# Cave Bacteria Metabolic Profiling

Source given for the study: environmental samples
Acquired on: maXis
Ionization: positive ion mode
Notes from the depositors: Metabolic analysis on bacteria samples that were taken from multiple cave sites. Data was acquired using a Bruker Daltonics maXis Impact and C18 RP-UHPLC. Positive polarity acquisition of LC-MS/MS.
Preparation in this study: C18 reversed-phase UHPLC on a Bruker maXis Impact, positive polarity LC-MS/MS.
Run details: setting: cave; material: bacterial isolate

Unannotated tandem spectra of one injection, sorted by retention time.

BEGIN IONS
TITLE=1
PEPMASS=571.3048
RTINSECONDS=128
86.097 3
120.081 6
129.102 6
133.060 6
173.133 3
181.100 4
187.107 12
195.115 4
197.128 11
198.123 3
201.125 4
213.085 17
215.138 40
216.141 4
217.133 9
225.125 7
226.119 8
227.108 5
229.154 5
230.113 100
231.116 12
243.133 23
244.130 5
245.128 7
258.108 5
268.091 8
286.102 6
324.186 3
329.182 10
330.182 3
331.160 7
334.171 4
342.194 5
344.186 4
359.157 5
428.212 12
END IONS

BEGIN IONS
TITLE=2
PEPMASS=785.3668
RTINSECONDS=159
116.069 7
120.079 7
189.089 9
217.082 14
217.118 22
226.117 11
227.103 10
229.154 9
230.114 57
231.094 10
243.134 8
244.129 100
245.130 15
263.138 20
296.126 7
296.159 9
314.170 12
324.154 25
327.167 7
329.180 7
346.125 38
409.242 9
431.209 8
437.237 13
459.207 36
460.208 8
472.239 12
522.222 7
525.266 13
552.264 10
558.275 30
569.293 80
570.294 24
571.296 7
653.314 11
785.365 20
END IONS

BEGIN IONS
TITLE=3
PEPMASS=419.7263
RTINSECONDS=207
120.081 12
127.086 19
133.061 13
138.128 6
155.082 93
156.084 7
172.111 4
183.150 65
184.152 7
188.144 4
195.113 4
211.145 3
213.087 34
214.091 4
217.134 64
218.137 9
224.140 5
230.113 100
231.117 10
240.170 19
241.173 4
245.128 39
246.131 6
252.134 29
253.137 4
257.129 5
284.138 3
285.196 5
302.150 9
337.223 43
338.225 9
342.179 4
365.217 15
371.208 7
399.201 24
400.203 5
END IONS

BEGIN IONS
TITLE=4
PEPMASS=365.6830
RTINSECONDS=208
84.045 5
84.082 10
86.096 4
94.065 4
99.091 3
101.106 3
102.055 2
103.056 3
104.053 7
110.071 4
115.088 3
116.071 4
120.080 24
122.059 14
129.102 31
130.087 24
132.043 3
139.087 6
147.112 39
156.076 3
167.082 100
168.085 8
183.148 3
195.077 5
196.060 3
209.128 6
215.086 7
217.133 46
218.137 6
226.156 17
227.146 3
244.166 76
245.129 10
245.167 10
246.129 2
257.095 3
END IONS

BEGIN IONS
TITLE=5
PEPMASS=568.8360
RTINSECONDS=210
84.082 2
86.098 2
115.085 5
116.070 3
129.103 7
133.061 7
169.133 2
183.148 4
185.162 2
197.127 4
198.124 9
213.087 22
215.139 6
226.119 40
227.122 5
228.170 3
229.155 4
230.114 100
231.116 10
242.148 2
243.134 12
311.205 2
329.182 2
339.202 17
340.202 3
356.218 5
357.217 2
371.193 2
440.248 4
450.237 2
453.276 2
468.244 26
469.246 7
470.252 2
553.330 4
567.310 2
END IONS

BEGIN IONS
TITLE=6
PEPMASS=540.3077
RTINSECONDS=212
86.097 8
98.060 6
120.082 5
126.055 7
141.103 10
155.081 5
155.118 13
167.117 5
169.133 8
183.112 8
183.149 20
187.109 5
195.112 12
197.130 5
200.139 40
201.124 14
211.145 17
212.103 6
215.139 100
216.141 8
228.133 7
229.154 9
230.114 8
247.154 5
263.136 7
293.160 20
294.177 6
308.196 15
312.192 6
316.186 6
326.206 7
391.234 9
409.242 13
425.274 13
426.272 6
537.302 9
END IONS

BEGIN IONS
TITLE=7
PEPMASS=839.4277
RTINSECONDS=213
155.082 24
183.149 21
211.144 7
213.123 6
217.132 12
229.154 7
230.113 20
231.098 28
240.171 7
245.128 18
252.133 18
256.130 8
284.124 47
285.129 9
326.207 20
337.223 81
338.225 13
365.218 87
366.220 24
369.212 12
397.208 36
399.203 12
441.232 7
496.275 19
512.286 8
581.343 12
594.323 36
595.309 95
596.311 28
597.314 9
609.338 32
610.341 14
643.328 37
644.334 12
742.377 8
839.430 100
END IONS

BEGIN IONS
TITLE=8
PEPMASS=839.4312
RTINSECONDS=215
155.081 16
183.149 22
211.144 5
217.134 17
229.154 6
230.114 32
231.100 13
240.169 6
245.129 25
252.135 17
284.124 8
326.207 12
337.223 83
338.227 21
344.166 4
365.218 100
366.221 25
397.207 5
399.201 10
440.249 7
462.271 7
497.272 5
512.288 7
577.296 10
578.301 4
581.344 12
594.324 87
595.315 63
596.316 19
597.316 4
609.339 37
610.341 15
643.330 5
741.392 7
821.415 8
839.441 97
END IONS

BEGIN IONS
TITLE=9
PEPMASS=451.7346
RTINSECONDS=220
86.097 4
87.055 4
103.055 4
110.072 5
115.087 4
120.081 100
121.084 8
162.091 5
166.087 4
167.083 11
175.072 3
183.150 8
184.108 8
195.077 5
195.149 7
201.124 11
203.066 4
207.113 9
211.180 11
212.103 18
213.122 6
215.140 14
217.098 10
217.133 7
229.154 48
230.159 5
235.108 9
239.139 3
245.131 4
309.144 11
332.123 15
340.223 7
350.134 18
351.139 5
435.225 6
447.188 6
END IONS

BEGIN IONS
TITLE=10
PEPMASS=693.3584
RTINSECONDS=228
136.076 2
143.118 3
171.113 3
183.148 3
229.155 4
233.128 23
234.131 4
244.128 2
245.127 2
261.123 11
263.139 100
264.141 13
268.165 7
326.205 2
426.200 4
431.227 2
523.255 14
524.256 6
END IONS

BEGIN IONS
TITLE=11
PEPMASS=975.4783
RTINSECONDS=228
116.070 7
134.071 15
206.093 11
211.144 11
229.154 17
230.110 12
247.154 14
263.139 7
266.154 6
275.148 15
314.171 9
326.206 50
327.208 8
360.193 6
374.178 10
383.226 7
439.290 6
482.189 8
485.287 11
503.221 12
509.196 32
510.205 6
584.316 8
600.350 21
601.349 9
622.282 29
623.287 12
632.269 6
650.277 68
651.281 17
652.271 7
699.382 6
860.417 36
861.417 12
862.417 6
975.476 100
END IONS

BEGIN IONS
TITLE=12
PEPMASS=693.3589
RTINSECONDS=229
136.076 3
143.118 2
169.133 2
171.113 6
197.128 3
215.139 2
217.132 3
229.154 5
233.128 26
234.131 4
245.127 2
261.124 16
262.125 3
263.139 100
264.142 18
268.165 7
269.167 2
326.207 6
426.200 6
431.227 2
523.255 16
524.257 6
END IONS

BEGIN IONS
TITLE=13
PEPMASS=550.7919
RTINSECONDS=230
120.081 4
127.086 4
133.060 12
136.076 33
155.082 33
156.085 4
169.132 3
183.149 32
184.152 4
211.142 5
213.087 20
214.089 2
217.133 26
218.137 4
224.140 3
229.154 3
230.114 100
231.116 13
233.127 3
235.144 23
236.147 3
240.170 9
245.128 16
252.134 16
261.123 3
263.138 12
269.162 2
337.223 43
338.225 9
360.188 3
365.217 23
366.220 5
399.201 9
400.204 4
439.289 4
484.289 3
END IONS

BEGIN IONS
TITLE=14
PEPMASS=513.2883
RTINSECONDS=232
84.045 4
98.061 5
101.071 5
120.081 40
126.056 11
148.060 7
167.118 11
171.150 37
181.097 8
195.113 21
199.144 10
208.108 4
209.092 11
214.138 5
217.134 45
218.136 6
227.102 8
233.165 8
245.116 100
246.121 12
261.159 4
306.145 4
314.186 4
342.181 49
343.183 11
355.161 6
358.212 16
359.211 5
375.238 5
427.270 21
428.272 7
455.264 42
456.268 10
472.291 18
473.293 6
486.270 8
END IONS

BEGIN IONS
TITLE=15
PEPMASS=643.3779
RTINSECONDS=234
116.071 2
120.081 3
169.097 4
171.113 4
183.150 4
197.128 2
211.142 3
217.133 25
218.136 3
229.155 100
230.158 14
231.160 3
245.128 13
246.129 2
268.165 12
269.167 2
316.164 4
326.208 3
356.158 2
376.223 5
387.238 5
415.231 4
473.274 13
474.280 4
643.380 2
END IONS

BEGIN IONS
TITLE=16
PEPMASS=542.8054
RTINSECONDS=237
116.071 7
119.082 11
120.080 11
169.133 37
171.112 6
183.151 5
195.076 6
195.113 11
197.128 48
198.132 8
199.107 7
199.143 5
201.121 10
202.116 6
212.104 9
213.086 6
213.124 7
217.133 5
229.154 11
230.113 31
231.114 5
254.092 12
263.139 100
264.074 6
264.142 17
280.166 4
282.086 9
284.156 4
296.195 20
297.199 5
298.176 14
331.160 12
360.191 68
361.194 19
395.266 5
397.245 5
END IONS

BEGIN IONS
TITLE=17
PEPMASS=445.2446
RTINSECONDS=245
110.071 3
119.050 7
120.080 8
127.087 14
129.101 4
136.076 100
137.079 13
155.082 37
156.084 3
173.093 3
183.149 8
217.134 58
218.136 8
229.155 68
230.158 9
233.129 4
235.145 34
236.148 5
245.129 37
246.130 6
252.134 4
254.152 3
261.121 3
263.138 10
269.152 3
270.145 3
271.107 3
286.176 27
287.178 6
302.148 7
337.225 4
371.207 3
383.229 21
384.231 4
399.202 15
400.202 3
END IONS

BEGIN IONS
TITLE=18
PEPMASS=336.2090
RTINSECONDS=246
86.099 12
98.059 13
103.053 10
107.052 10
110.069 13
119.074 10
120.080 100
126.051 11
129.101 10
130.062 26
132.102 16
157.104 11
158.090 11
159.091 11
166.085 21
169.135 46
171.150 16
172.150 12
175.086 12
178.137 10
183.148 14
184.146 12
185.166 59
186.079 9
186.170 13
195.112 30
197.129 26
199.146 12
211.144 11
213.160 42
214.165 11
217.131 18
245.100 10
263.138 36
290.118 9
294.169 9
END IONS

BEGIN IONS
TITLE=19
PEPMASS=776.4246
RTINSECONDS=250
86.099 10
148.060 9
169.134 22
183.147 12
197.129 29
201.121 10
217.133 13
227.096 11
229.155 31
230.113 42
244.127 16
245.113 100
263.138 22
264.138 10
296.194 23
298.175 12
314.185 10
326.206 19
331.159 12
342.179 18
355.163 16
360.191 16
365.209 9
397.241 11
427.266 11
455.257 20
473.278 18
496.314 10
530.297 9
583.322 34
584.319 14
608.336 10
627.356 10
725.412 12
726.423 13
774.384 12
END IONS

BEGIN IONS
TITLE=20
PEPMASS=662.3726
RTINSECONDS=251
86.098 7
120.080 18
136.075 13
147.075 7
148.059 10
171.112 8
185.129 6
197.126 11
199.108 10
209.091 10
213.121 8
217.133 8
229.154 7
230.114 11
244.128 5
245.113 100
246.118 16
263.138 7
283.142 6
296.196 9
298.176 22
313.149 5
342.179 16
343.181 7
355.161 9
358.214 6
369.251 7
397.244 19
398.244 10
427.269 6
455.268 11
472.290 9
496.310 18
497.313 8
583.321 17
584.322 8
END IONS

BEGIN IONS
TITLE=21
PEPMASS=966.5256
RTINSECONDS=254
169.134 4
195.111 2
197.129 3
229.156 3
263.139 15
264.142 3
296.194 2
310.138 3
360.190 100
361.194 21
362.196 2
381.213 3
409.208 12
410.211 2
459.259 4
480.280 4
508.275 18
509.277 8
607.341 9
608.343 3
END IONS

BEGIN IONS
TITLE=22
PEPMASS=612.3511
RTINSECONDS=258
86.097 33
110.071 30
116.071 79
120.081 70
147.082 42
157.137 35
171.147 34
183.150 43
195.111 34
196.113 32
199.108 42
199.143 40
201.120 73
211.142 74
212.100 38
213.124 32
215.138 41
217.131 52
227.104 37
229.154 100
230.110 34
230.158 42
261.132 36
263.139 51
268.146 41
277.137 30
289.124 42
326.204 33
344.179 55
352.186 37
360.202 44
361.182 42
364.196 41
409.283 30
455.265 32
612.351 44
END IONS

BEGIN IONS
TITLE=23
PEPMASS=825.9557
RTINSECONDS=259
120.080 13
169.133 11
197.126 13
199.108 27
211.145 10
215.141 9
227.102 37
229.118 20
229.152 19
230.114 31
231.111 12
244.130 9
245.124 20
263.138 12
296.194 45
326.208 26
331.158 31
342.178 21
344.180 100
345.187 28
397.238 14
427.269 9
430.227 10
454.226 17
455.260 11
472.293 11
496.316 13
526.320 9
555.325 10
583.326 43
584.320 13
626.346 12
627.348 16
707.409 13
725.417 25
726.418 24
END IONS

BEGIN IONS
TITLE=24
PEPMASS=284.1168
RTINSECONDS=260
84.077 7
86.096 8
94.067 10
99.041 6
110.068 18
114.017 7
120.081 10
128.145 9
131.966 7
132.902 8
140.054 7
155.070 8
156.087 11
159.041 7
162.106 9
165.045 7
165.078 7
165.152 7
167.062 11
169.982 7
170.034 7
176.945 7
177.093 7
181.054 8
181.075 7
185.071 15
191.069 7
194.073 7
194.095 7
198.110 9
229.063 7
231.123 9
251.092 8
258.152 7
282.173 10
284.117 100
END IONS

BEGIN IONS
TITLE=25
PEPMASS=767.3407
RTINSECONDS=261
116.070 8
120.078 6
147.076 4
159.092 3
166.090 4
167.081 3
169.131 4
212.099 3
217.133 29
218.136 6
219.138 4
227.103 3
229.154 13
230.109 5
233.095 14
243.080 5
244.128 4
245.127 15
246.127 6
261.090 12
263.139 100
264.143 11
326.205 4
340.129 10
342.176 4
344.175 3
358.144 6
360.184 8
376.165 3
410.208 4
477.216 5
487.200 4
505.208 5
507.259 20
508.262 6
767.342 4
END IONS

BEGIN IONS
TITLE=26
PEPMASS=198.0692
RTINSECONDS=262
83.049 4
95.082 4
102.047 4
109.071 4
115.051 4
120.094 5
129.056 13
130.063 11
136.081 4
140.049 6
141.055 6
143.076 5
146.018 4
153.053 6
154.008 4
154.065 32
155.069 16
156.075 7
164.049 8
167.054 6
168.066 4
169.077 8
170.084 19
172.022 8
173.029 11
174.030 8
179.063 6
180.067 6
180.101 5
181.076 100
181.120 5
182.083 78
183.086 9
186.036 14
187.040 5
198.067 9
END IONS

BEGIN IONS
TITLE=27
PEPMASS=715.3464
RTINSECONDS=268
110.071 4
116.071 7
120.079 9
129.102 5
132.102 4
155.079 5
167.079 4
183.148 13
211.145 4
217.132 37
218.135 7
227.102 3
229.154 100
230.158 20
243.075 5
245.128 11
256.111 3
257.093 6
263.140 3
300.151 3
302.143 3
326.207 26
327.214 4
328.217 6
340.132 18
341.134 5
341.197 3
342.128 4
365.219 3
376.225 6
459.203 8
473.271 5
487.198 7
510.182 3
534.227 3
695.283 4
END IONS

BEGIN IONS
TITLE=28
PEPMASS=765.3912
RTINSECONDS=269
110.072 31
120.081 81
129.103 36
159.095 28
166.084 34
183.148 84
191.114 84
211.146 41
219.111 69
220.112 28
226.122 48
229.156 74
230.157 41
244.128 87
245.127 42
246.128 40
259.124 40
263.135 39
285.134 39
286.171 28
314.185 29
326.203 47
348.154 28
348.194 29
356.172 100
360.198 48
370.167 30
374.186 34
384.164 62
402.180 70
403.190 47
435.184 30
495.287 32
669.332 37
670.334 34
762.357 32
END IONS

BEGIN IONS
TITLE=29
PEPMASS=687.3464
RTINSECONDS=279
110.070 25
116.071 45
143.117 27
157.075 20
169.133 22
173.092 26
181.101 22
183.089 19
183.148 30
195.112 23
197.127 42
201.105 23
211.143 30
215.136 34
217.131 100
222.128 38
227.102 35
229.150 23
230.111 29
230.152 27
244.129 47
245.126 58
246.125 25
250.118 25
263.138 32
284.157 21
294.180 25
310.170 24
360.189 53
361.186 20
363.202 20
395.225 19
428.274 20
539.999 23
555.312 21
604.387 21
END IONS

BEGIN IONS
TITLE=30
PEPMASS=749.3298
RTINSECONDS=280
110.078 2
116.069 3
167.082 3
169.133 4
183.091 3
183.149 3
184.073 5
197.129 3
211.145 2
212.061 3
217.081 3
217.133 29
218.135 7
226.116 5
229.093 5
229.155 4
234.110 2
244.124 3
245.124 6
252.061 3
263.138 100
264.140 12
265.142 3
269.087 3
281.124 3
312.142 3
322.152 2
326.209 3
340.132 11
341.195 2
410.211 5
459.214 4
473.213 3
487.198 4
507.257 12
508.260 2
END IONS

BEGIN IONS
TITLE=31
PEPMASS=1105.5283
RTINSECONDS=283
106.051 4
152.072 4
215.143 5
217.115 5
220.081 6
228.079 4
229.153 4
230.116 8
243.134 4
244.130 4
256.151 4
326.204 8
330.194 4
398.251 4
399.189 4
410.207 5
429.266 4
454.243 5
457.230 4
486.286 4
495.229 4
536.780 4
540.341 4
544.317 4
583.336 4
713.273 4
728.365 4
779.372 5
855.080 5
943.427 5
1059.626 5
1084.544 5
1086.552 5
1101.048 4
1102.882 4
1105.530 100
END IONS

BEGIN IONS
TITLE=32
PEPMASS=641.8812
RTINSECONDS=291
86.098 17
110.074 16
116.067 24
129.101 16
130.067 21
136.082 25
169.133 41
183.152 37
197.126 25
201.124 100
229.117 23
229.152 27
230.114 21
231.097 26
234.119 17
245.130 20
255.113 24
259.092 34
260.191 17
279.141 16
283.112 17
289.127 20
326.164 27
350.206 23
353.181 19
358.157 19
372.175 23
455.214 29
456.211 17
509.719 16
527.834 33
528.343 19
528.818 19
568.342 17
603.029 16
641.881 24
END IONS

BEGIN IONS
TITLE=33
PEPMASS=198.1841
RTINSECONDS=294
91.056 10
93.075 5
95.084 8
98.057 5
101.075 5
105.073 7
107.056 4
107.087 6
108.087 4
110.074 5
118.020 5
121.098 4
123.081 4
124.109 4
134.110 5
136.096 4
138.076 5
138.131 6
153.064 4
154.071 9
156.067 5
164.968 5
168.036 4
168.108 5
169.068 7
169.135 4
170.075 4
174.028 5
177.991 5
181.077 8
182.073 5
192.070 4
193.038 4
196.060 5
196.171 9
198.185 100
END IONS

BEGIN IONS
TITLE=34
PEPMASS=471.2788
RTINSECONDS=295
110.099 28
112.074 18
116.070 21
117.073 19
120.079 41
125.070 23
130.065 22
144.081 19
151.106 21
155.117 62
169.100 29
183.118 17
183.809 17
197.131 21
205.065 19
211.140 23
215.109 25
223.179 34
224.182 29
227.155 45
243.112 18
245.121 20
269.186 100
270.190 29
277.127 23
283.182 21
284.101 33
286.140 18
298.199 17
312.191 59
313.199 28
314.161 18
326.206 33
331.192 18
371.200 21
426.236 28
END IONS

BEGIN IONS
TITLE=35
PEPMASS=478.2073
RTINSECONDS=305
85.083 7
97.066 8
105.033 100
106.039 12
110.070 7
116.069 7
120.082 7
127.086 6
129.106 16
148.067 7
163.049 6
175.064 6
175.120 6
183.074 7
186.098 7
212.129 23
216.103 6
223.102 5
231.123 44
232.127 7
239.094 8
250.059 15
263.069 7
267.083 12
268.066 26
281.148 7
291.066 6
335.147 66
336.149 23
337.144 5
349.121 5
351.122 6
363.143 6
365.152 6
367.172 5
478.208 60
END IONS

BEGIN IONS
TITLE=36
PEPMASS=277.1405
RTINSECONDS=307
110.073 30
122.075 12
123.000 11
125.967 12
129.101 11
130.063 12
133.104 11
139.039 11
142.075 11
144.093 11
149.027 35
151.871 12
154.068 11
167.061 12
170.963 12
172.067 12
173.052 30
176.034 12
176.092 11
184.132 11
185.073 11
191.088 12
192.043 12
201.046 100
202.042 15
205.060 13
213.067 12
219.056 50
219.099 12
220.066 17
231.166 11
233.108 17
233.150 12
251.086 12
272.101 14
277.139 39
END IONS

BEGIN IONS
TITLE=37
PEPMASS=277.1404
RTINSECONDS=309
82.054 13
82.998 8
84.083 23
101.073 9
105.070 11
106.933 8
107.054 9
108.056 9
115.053 9
119.083 9
120.079 8
121.032 9
127.087 9
131.084 10
136.073 9
144.046 9
149.021 17
150.028 8
157.077 9
167.061 15
172.978 9
173.052 13
175.041 8
185.069 10
189.060 11
201.046 100
204.093 9
219.057 39
219.109 9
220.057 10
225.102 9
230.085 8
257.167 9
263.130 9
270.000 9
277.141 20
END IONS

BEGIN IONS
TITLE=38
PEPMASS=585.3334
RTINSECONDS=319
84.080 10
95.086 10
110.069 12
113.070 10
116.066 17
123.117 12
130.046 17
133.065 10
149.060 11
159.067 34
173.098 11
176.087 15
202.106 21
210.111 13
216.122 100
217.121 16
223.156 11
228.124 12
230.127 11
235.112 11
244.124 15
283.189 18
297.128 16
309.668 11
310.182 12
353.667 12
364.154 10
371.215 28
371.982 18
446.086 14
475.988 12
498.163 11
558.017 67
559.030 11
573.841 11
585.337 10
END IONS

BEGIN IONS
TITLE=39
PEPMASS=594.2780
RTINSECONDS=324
81.072 3
82.940 3
95.084 6
97.101 3
98.983 8
109.101 5
110.075 3
116.072 3
125.133 9
137.133 5
138.134 3
151.152 4
155.010 62
155.078 4
187.068 3
207.212 4
211.033 4
229.045 3
229.159 3
234.974 3
243.233 5
268.260 8
299.257 100
300.259 18
301.265 4
302.260 3
309.013 3
327.014 3
353.179 3
379.220 16
394.191 3
420.049 3
422.267 3
435.246 12
436.250 3
453.258 5
END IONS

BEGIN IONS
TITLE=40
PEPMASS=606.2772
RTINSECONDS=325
84.083 17
86.100 22
95.085 20
98.986 16
100.078 19
110.072 18
129.101 46
130.053 20
136.072 25
155.012 47
156.892 19
172.127 17
173.027 17
185.167 21
197.013 23
209.052 16
219.214 20
234.977 24
237.223 27
240.174 16
242.059 17
243.146 16
263.135 22
285.159 16
309.021 20
309.185 17
311.257 100
312.260 40
330.140 17
372.210 16
434.261 22
438.091 24
448.265 16
453.226 17
482.275 19
550.251 22
END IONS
